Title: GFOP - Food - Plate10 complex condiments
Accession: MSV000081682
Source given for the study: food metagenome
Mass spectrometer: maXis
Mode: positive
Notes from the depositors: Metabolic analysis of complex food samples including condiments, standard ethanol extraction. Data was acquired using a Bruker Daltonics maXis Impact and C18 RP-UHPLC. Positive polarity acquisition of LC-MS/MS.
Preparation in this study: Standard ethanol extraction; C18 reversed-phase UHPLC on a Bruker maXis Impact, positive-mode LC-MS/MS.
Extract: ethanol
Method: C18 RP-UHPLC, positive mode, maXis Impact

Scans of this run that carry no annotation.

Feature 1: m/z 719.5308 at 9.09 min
strong (>30%): 719.5272
weak (<5%): 184.0740 282.2778 308.2982

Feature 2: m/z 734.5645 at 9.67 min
strong (>30%): 184.0729
medium (5-30%): 185.0753 734.5712

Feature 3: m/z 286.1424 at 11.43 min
strong (>30%): 201.0541 210.8834 228.8941
medium (5-30%): 115.0526 115.9630 116.9702 135.0450 143.0489 171.0453 212.8816 230.8865 233.9003 235.8970 238.8814 240.8750 246.9062 251.9149 256.8924

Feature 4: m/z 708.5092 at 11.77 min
strong (>30%): 495.2656 551.3297 607.3910 608.3918 663.4544 664.4589
medium (5-30%): 439.2040 496.2735 552.3328 609.3896 665.4546

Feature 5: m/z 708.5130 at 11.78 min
strong (>30%): 495.2658 551.3289 552.3328 607.3898 608.3996 663.4544 664.4573
medium (5-30%): 439.2025 496.2659 553.3354 609.3956 665.4564
weak (<5%): 577.4467

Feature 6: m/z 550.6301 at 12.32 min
strong (>30%): 550.6318
weak (<5%): 133.9756

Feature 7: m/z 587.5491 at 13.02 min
strong (>30%): 587.5483
weak (<5%): 585.4037

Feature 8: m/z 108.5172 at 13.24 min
strong (>30%): 57.9376 88.0046 97.0101 99.9484 106.0148
medium (5-30%): 72.9378 87.0026 102.9549
